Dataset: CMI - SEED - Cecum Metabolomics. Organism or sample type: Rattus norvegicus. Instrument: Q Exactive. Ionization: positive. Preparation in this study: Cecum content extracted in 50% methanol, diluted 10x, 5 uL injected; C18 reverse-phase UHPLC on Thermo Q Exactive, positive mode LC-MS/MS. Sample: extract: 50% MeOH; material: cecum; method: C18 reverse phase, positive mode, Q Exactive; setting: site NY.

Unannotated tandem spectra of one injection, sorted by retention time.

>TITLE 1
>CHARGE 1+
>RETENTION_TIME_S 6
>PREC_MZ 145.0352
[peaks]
62.9294 <0.06>; 84.9598 <0.22>; 97.0075 <0.05>; 102.9700 <0.03>; 103.9557 <0.07>
121.9661 <0.46>; 122.0192 <1.00>; 126.9552 <0.02>

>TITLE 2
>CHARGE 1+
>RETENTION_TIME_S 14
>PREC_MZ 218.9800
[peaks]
84.0809 <0.02>; 84.9598 <0.05>; 102.9702 <0.01>; 134.9988 <0.03>; 153.0094 <0.01>
159.0506 <0.01>; 162.9938 <0.03>; 172.9783 <0.02>; 177.0611 <0.01>; 182.9617 <0.01>
190.9886 <0.16>; 191.9896 <0.03>; 200.9729 <0.19>; 201.9740 <0.03>; 218.9837 <1.00>

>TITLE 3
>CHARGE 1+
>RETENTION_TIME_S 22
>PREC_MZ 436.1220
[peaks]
55.0798 <0.06>; 72.0809 <0.08>; 84.0810 <0.12>; 101.9963 <0.06>; 148.0283 <0.07>
169.0969 <0.10>; 436.1230 <1.00>

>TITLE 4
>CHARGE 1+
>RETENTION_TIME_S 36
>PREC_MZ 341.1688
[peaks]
79.9675 <0.03>; 84.0812 <0.07>; 212.0886 <0.04>; 323.1578 <0.13>; 341.1682 <1.00>

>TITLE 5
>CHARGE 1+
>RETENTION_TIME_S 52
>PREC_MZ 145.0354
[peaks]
62.9295 <0.06>; 72.0813 <0.03>; 84.9598 <0.23>; 97.0078 <0.08>; 102.9703 <0.03>
103.9557 <0.03>; 104.0088 <0.03>; 118.0652 <0.43>; 121.9661 <0.36>; 122.0192 <1.00>

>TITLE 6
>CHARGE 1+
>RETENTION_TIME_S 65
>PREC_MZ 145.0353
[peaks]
62.9295 <0.07>; 78.9972 <0.02>; 84.9598 <0.24>; 97.0076 <0.07>; 98.0601 <0.03>
103.9556 <0.06>; 104.0085 <0.02>; 118.0651 <0.08>; 121.9660 <0.45>; 122.0192 <1.00>

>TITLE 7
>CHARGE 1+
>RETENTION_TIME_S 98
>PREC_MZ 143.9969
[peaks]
56.9652 <0.03>; 78.9972 <0.04>; 84.9598 <1.00>; 97.0076 <0.16>; 102.0130 <0.05>
102.9703 <0.15>; 120.0236 <0.45>; 120.9809 <0.05>; 121.9661 <0.26>; 122.0191 <0.47>

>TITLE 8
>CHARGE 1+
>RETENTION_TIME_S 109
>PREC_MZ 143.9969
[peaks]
62.9294 <0.05>; 78.9972 <0.03>; 84.9598 <1.00>; 97.0076 <0.14>; 102.0131 <0.05>
102.9702 <0.15>; 103.9558 <0.02>; 120.0235 <0.51>; 120.9808 <0.07>; 121.9661 <0.31>
122.0193 <0.45>

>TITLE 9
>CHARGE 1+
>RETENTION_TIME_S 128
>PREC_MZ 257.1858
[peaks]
56.0500 <0.05>; 140.0681 <0.32>; 257.1855 <1.00>

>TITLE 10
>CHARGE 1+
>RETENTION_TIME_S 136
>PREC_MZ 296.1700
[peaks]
69.9944 <0.05>; 114.0667 <0.28>; 124.9831 <0.04>; 140.0829 <0.06>; 182.1288 <1.00>
185.1509 <0.05>; 195.1145 <0.08>; 232.9291 <0.06>; 296.1717 <0.61>

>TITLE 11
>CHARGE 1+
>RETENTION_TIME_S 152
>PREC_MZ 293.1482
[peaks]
55.0546 <0.06>; 84.0807 <0.11>; 112.0755 <0.14>; 215.0459 <0.07>; 249.9422 <0.06>
293.1465 <1.00>

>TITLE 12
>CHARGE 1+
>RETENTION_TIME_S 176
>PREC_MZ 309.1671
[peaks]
163.1228 <0.06>; 183.8021 <0.04>; 204.7658 <0.04>; 241.9215 <0.04>; 309.1648 <1.00>

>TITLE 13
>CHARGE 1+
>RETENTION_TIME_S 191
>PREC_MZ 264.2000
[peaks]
55.0547 <0.20>; 101.0599 <0.36>; 164.1434 <1.00>; 247.0763 <0.66>

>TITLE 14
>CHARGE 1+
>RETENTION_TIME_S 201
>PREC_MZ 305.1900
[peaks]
55.0548 <0.03>; 93.0305 <0.02>; 95.0856 <0.03>; 108.0809 <0.04>; 115.1288 <0.03>
138.0913 <0.11>; 166.0865 <0.27>; 168.1019 <0.03>; 180.1019 <1.00>; 181.1058 <0.06>
245.1654 <0.14>

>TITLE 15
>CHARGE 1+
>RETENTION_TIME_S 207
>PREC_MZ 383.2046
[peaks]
75.0023 <0.04>; 80.9479 <0.04>; 134.9000 <0.07>; 163.8151 <0.05>; 226.0465 <0.09>
383.2021 <1.00>

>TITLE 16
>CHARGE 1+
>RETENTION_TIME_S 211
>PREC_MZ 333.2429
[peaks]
77.0869 <0.08>; 79.0541 <0.08>; 107.0852 <0.08>; 121.1016 <0.10>; 147.1169 <0.10>
159.1167 <0.08>; 203.1401 <0.10>; 333.2448 <1.00>

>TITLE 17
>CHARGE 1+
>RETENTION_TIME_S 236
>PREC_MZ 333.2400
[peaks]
95.0859 <0.06>; 119.0860 <0.05>; 121.1018 <0.05>; 124.8734 <0.04>; 147.1177 <0.05>
169.9234 <0.04>; 333.2422 <1.00>

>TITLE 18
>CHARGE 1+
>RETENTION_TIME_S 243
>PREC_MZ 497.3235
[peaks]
98.0599 <0.10>; 213.0309 <0.06>; 262.9877 <0.05>; 356.0905 <0.05>; 412.4491 <0.06>
497.3258 <1.00>

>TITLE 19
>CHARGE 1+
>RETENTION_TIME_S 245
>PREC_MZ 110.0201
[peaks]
67.0546 <0.13>; 69.0449 <0.02>; 77.9991 <0.11>; 81.0701 <0.04>; 83.0607 <0.03>
87.0042 <1.00>; 96.0091 <0.08>

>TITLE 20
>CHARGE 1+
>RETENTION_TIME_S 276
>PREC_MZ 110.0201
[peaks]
67.0546 <0.12>; 69.0452 <0.02>; 77.9989 <0.14>; 81.0701 <0.04>; 86.0064 <0.02>
87.0041 <1.00>; 96.0094 <0.10>

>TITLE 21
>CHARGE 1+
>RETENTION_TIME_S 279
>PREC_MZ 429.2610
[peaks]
75.0266 <0.27>; 95.0855 <0.07>; 107.0854 <0.08>; 147.1168 <0.09>; 159.1175 <0.11>
199.1472 <0.10>; 299.8447 <0.07>; 360.9772 <0.09>; 429.2546 <1.00>

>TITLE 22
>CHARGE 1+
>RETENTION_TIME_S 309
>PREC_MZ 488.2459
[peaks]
107.9116 <0.05>; 110.0901 <0.06>; 164.9368 <0.06>; 185.1305 <0.07>; 241.3006 <0.08>
334.3083 <0.07>; 346.0792 <0.06>; 386.6533 <0.07>; 411.1960 <0.51>; 429.2074 <0.73>
430.2147 <0.11>; 447.2199 <1.00>; 448.2201 <0.10>

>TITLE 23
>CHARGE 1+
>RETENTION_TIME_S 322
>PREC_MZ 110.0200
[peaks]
67.0546 <0.08>; 69.0450 <0.02>; 72.9374 <0.04>; 77.9989 <0.12>; 81.0701 <0.03>
87.0041 <1.00>; 88.0046 <0.02>; 90.9477 <0.03>; 96.0093 <0.09>

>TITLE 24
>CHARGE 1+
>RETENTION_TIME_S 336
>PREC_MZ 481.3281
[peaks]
124.9606 <0.04>; 184.0734 <0.14>; 270.2626 <0.04>; 295.0145 <0.04>; 304.2567 <0.04>
481.3293 <1.00>

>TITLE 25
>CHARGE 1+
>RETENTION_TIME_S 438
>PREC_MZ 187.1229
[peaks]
79.0378 <0.03>; 84.9598 <0.04>; 88.0219 <0.22>; 108.1440 <0.03>; 122.9647 <0.14>
135.8960 <0.04>; 145.9811 <0.03>; 155.0276 <0.03>; 163.9882 <0.04>; 187.1232 <1.00>

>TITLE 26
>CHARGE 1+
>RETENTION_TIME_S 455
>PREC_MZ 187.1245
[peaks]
72.0577 <0.03>; 83.0854 <0.03>; 88.0214 <0.28>; 122.9642 <0.06>; 123.9648 <0.03>
145.9802 <0.03>; 152.1455 <0.03>; 156.9178 <0.04>; 163.9874 <0.04>; 187.1230 <1.00>

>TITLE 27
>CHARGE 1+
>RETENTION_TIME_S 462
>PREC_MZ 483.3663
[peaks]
115.0366 <0.37>; 156.0541 <0.07>; 384.7284 <0.07>; 483.3679 <1.00>

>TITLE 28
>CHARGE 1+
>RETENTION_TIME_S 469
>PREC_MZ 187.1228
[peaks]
88.0218 <0.18>; 109.9739 <0.02>; 122.9642 <0.05>; 123.9644 <0.03>; 163.9880 <0.05>
187.1228 <1.00>

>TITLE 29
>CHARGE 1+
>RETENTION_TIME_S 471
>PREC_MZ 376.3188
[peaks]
65.9064 <0.06>; 66.9002 <0.06>; 68.9015 <0.05>; 333.1508 <0.12>; 335.1665 <1.00>
336.1703 <0.11>; 376.3190 <0.73>

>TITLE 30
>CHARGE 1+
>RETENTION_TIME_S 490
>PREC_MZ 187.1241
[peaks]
68.0187 <0.03>; 88.0216 <0.22>; 122.9645 <0.13>; 152.0572 <0.02>; 187.1230 <1.00>

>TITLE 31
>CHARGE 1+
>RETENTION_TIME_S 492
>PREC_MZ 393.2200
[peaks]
90.9479 <0.05>; 121.8504 <0.04>; 245.2785 <0.04>; 307.1376 <0.06>; 309.1515 <0.23>
311.1682 <0.16>; 327.1638 <0.09>; 329.1775 <1.00>; 330.1794 <0.06>; 347.1905 <0.29>

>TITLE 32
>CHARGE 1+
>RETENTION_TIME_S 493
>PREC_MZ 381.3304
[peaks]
61.0015 <0.04>; 83.0717 <0.05>; 129.0482 <0.23>; 137.8984 <0.06>; 145.0425 <0.28>
261.0371 <0.07>; 321.8906 <0.06>; 381.3293 <1.00>

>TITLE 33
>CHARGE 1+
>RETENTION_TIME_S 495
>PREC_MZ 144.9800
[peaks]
62.9294 <0.20>; 103.9555 <0.14>; 121.9661 <1.00>; 144.9821 <0.04>

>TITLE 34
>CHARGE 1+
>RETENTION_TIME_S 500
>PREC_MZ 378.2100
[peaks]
62.9468 <0.04>; 168.9925 <0.04>; 333.1521 <0.05>; 335.1666 <0.50>; 336.1711 <0.06>
337.1827 <1.00>; 338.1823 <0.07>; 355.1927 <0.65>

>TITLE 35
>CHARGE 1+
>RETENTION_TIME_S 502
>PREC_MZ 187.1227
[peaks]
62.9196 <0.02>; 83.0856 <0.04>; 84.9943 <0.02>; 88.0216 <0.21>; 122.9647 <0.15>
123.9645 <0.05>; 145.9803 <0.03>; 187.1229 <1.00>

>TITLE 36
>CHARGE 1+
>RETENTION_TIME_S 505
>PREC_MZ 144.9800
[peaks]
62.9295 <0.19>; 103.9555 <0.13>; 121.9661 <1.00>; 144.9822 <0.04>

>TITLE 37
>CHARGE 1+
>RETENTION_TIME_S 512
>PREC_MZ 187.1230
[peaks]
61.0164 <0.02>; 83.0857 <0.03>; 88.0215 <0.17>; 122.9645 <0.20>; 123.9642 <0.09>
154.9550 <0.03>; 187.1230 <1.00>

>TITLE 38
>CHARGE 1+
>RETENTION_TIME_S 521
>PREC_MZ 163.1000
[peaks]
55.9349 <0.01>; 68.0261 <0.01>; 72.9374 <0.24>; 82.0287 <0.02>; 90.9475 <0.09>
95.0601 <0.02>; 105.0333 <0.03>; 112.9669 <0.02>; 113.9636 <0.68>; 121.0756 <0.03>
122.0711 <0.08>; 122.0965 <0.03>; 123.0789 <0.03>; 123.0914 <0.02>; 131.9741 <0.25>
135.0915 <0.02>; 136.0865 <0.02>; 140.9730 <0.02>; 146.0710 <0.02>; 163.0977 <1.00>

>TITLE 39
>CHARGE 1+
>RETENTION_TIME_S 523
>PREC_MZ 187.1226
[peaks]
83.0856 <0.04>; 88.0216 <0.24>; 122.9646 <0.18>; 123.9644 <0.05>; 145.9800 <0.04>
187.1230 <1.00>

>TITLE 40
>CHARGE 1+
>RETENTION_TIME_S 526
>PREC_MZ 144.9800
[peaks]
62.9295 <0.21>; 103.9555 <0.14>; 121.9661 <1.00>; 144.9821 <0.04>

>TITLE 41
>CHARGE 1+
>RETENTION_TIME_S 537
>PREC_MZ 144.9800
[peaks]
62.9295 <0.19>; 103.9555 <0.13>; 121.9661 <1.00>; 144.9821 <0.04>

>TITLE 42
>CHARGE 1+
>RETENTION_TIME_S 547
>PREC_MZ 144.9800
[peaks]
62.9295 <0.21>; 103.9556 <0.12>; 121.9661 <1.00>; 144.9822 <0.05>

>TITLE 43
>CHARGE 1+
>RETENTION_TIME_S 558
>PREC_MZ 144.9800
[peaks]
62.9295 <0.20>; 103.9556 <0.13>; 121.9662 <1.00>; 144.9821 <0.04>

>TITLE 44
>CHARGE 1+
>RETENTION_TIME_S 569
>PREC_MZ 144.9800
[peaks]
62.9295 <0.19>; 103.9556 <0.13>; 121.9662 <1.00>; 144.9822 <0.04>

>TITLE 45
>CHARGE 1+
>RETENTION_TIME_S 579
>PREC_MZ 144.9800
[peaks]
62.9295 <0.18>; 103.9556 <0.15>; 120.9649 <0.03>; 121.9662 <1.00>; 144.9823 <0.04>

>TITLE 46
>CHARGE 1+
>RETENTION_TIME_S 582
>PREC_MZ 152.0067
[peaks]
59.0060 <0.11>; 70.9581 <0.11>; 88.0042 <1.00>; 88.0486 <0.15>; 97.0096 <0.51>
109.0755 <0.18>; 111.0204 <0.26>; 133.9751 <0.23>; 149.8976 <0.14>

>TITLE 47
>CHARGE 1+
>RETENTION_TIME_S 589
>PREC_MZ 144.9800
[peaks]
62.9295 <0.18>; 103.9556 <0.14>; 120.9653 <0.02>; 121.9661 <1.00>; 144.9825 <0.05>

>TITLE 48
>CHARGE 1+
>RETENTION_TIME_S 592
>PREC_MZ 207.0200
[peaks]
115.9641 <1.00>; 116.9720 <0.07>; 133.9746 <0.27>; 156.9905 <0.02>; 165.9910 <0.06>
184.0015 <0.13>

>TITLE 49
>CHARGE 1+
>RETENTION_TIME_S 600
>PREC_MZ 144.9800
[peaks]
62.9295 <0.19>; 103.9555 <0.13>; 121.9661 <1.00>; 144.9820 <0.04>

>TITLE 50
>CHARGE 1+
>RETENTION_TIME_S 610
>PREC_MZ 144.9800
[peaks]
62.9295 <0.20>; 103.9558 <0.12>; 121.9662 <1.00>; 144.9820 <0.05>

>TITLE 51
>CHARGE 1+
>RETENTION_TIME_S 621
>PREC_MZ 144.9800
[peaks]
62.9295 <0.21>; 103.9555 <0.17>; 121.9662 <1.00>; 144.9818 <0.04>

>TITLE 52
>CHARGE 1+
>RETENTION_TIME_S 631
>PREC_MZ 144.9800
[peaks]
62.9295 <0.19>; 103.9555 <0.14>; 121.9661 <1.00>; 144.9824 <0.05>

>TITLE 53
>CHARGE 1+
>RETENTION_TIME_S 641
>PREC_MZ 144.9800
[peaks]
62.9295 <0.18>; 103.9555 <0.10>; 121.9661 <1.00>; 144.9822 <0.05>

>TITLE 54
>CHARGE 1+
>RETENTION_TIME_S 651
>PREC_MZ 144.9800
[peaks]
62.9294 <0.18>; 103.9555 <0.12>; 121.9661 <1.00>; 144.9823 <0.05>

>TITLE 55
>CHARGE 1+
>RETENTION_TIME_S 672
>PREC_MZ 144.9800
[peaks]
62.9294 <0.18>; 103.9556 <0.13>; 121.9661 <1.00>; 144.9818 <0.03>

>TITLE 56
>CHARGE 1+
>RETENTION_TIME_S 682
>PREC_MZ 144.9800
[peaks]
62.9295 <0.18>; 103.9557 <0.12>; 121.9662 <1.00>; 144.9825 <0.03>

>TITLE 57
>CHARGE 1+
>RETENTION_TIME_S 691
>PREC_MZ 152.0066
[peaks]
56.0779 <0.11>; 88.0044 <1.00>; 89.0016 <0.15>; 97.0096 <0.51>; 98.0085 <0.14>
100.0140 <0.15>; 110.0715 <0.16>; 115.9643 <0.19>

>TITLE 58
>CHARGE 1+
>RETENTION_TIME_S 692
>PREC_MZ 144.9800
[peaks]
62.9294 <0.19>; 103.9557 <0.13>; 121.9662 <1.00>; 144.9819 <0.04>

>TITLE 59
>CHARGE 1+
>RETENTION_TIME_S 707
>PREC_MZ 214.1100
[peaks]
90.9032 <0.06>; 117.9682 <0.04>; 118.0442 <0.04>; 129.0477 <0.15>; 131.9297 <0.27>
145.0428 <0.24>; 149.9404 <0.45>; 172.0875 <0.08>; 172.9570 <0.05>; 173.0820 <0.07>
174.1022 <0.04>; 179.0997 <0.04>; 195.1315 <0.08>; 197.1092 <0.06>; 214.1090 <1.00>
